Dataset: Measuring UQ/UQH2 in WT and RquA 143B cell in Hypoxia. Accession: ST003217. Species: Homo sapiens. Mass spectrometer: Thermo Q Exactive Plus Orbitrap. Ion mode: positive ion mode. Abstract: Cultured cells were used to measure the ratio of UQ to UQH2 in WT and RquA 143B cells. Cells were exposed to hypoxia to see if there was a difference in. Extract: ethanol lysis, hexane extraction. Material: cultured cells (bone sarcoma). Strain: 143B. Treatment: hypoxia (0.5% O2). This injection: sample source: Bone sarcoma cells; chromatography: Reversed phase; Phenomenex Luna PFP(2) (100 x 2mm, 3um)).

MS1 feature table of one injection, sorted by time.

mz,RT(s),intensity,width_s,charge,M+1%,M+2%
717.547,1,1.1e5,4,-,-,-
888.555,2,4.0e4,3,-,-,-
777.650,2,6.6e4,1,-,-,-
863.640,2,4.8e4,1,-,-,-
868.676,3,4.3e4,2,-,-,-
701.523,3,5.5e4,1,-,-,-
791.622,3,1.2e5,1,-,-,-
777.653,4,8.1e4,4,-,-,-
863.650,4,5.4e4,2,-,-,-
631.626,5,5.8e4,2,-,-,-
805.570,5,4.8e4,1,-,-,-
846.652,5,3.5e4,1,-,-,-
863.638,6,3.8e4,1,-,-,-
609.524,6,4.5e4,1,-,-,-
842.699,6,8.8e4,7,-,-,-
846.671,6,4.6e4,1,-,-,-
764.630,7,1.1e5,2,-,-,-
717.547,7,1.1e5,3,-,-,-
765.536,7,4.0e4,6,-,-,-
681.506,7,3.7e4,7,-,-,-
764.607,7,1.2e5,4,-,-,-
865.660,7,5.5e4,8,-,-,-
764.524,7,5.0e4,1,-,-,-
882.598,7,3.9e4,3,-,-,-
890.656,7,3.6e4,1,-,-,-
609.520,7,6.1e4,6,-,-,-
717.534,8,9.8e4,2,-,-,-
863.642,8,5.0e4,1,-,-,-
846.656,8,4.7e4,2,-,-,-
868.678,8,5.2e4,6,-,-,-
854.551,8,4.6e4,1,-,-,-
729.538,8,3.9e4,7,-,-,-
648.462,9,7.4e4,1,-,-,-
888.552,10,4.5e4,4,1,54,-
890.685,10,3.7e4,1,-,-,-
842.705,11,6.8e4,1,-,-,-
630.625,11,1.5e5,2,1,44,-
647.458,11,1.1e5,1,-,-,-
846.656,11,3.7e4,1,-,-,-
840.647,11,1.4e5,1,-,-,-
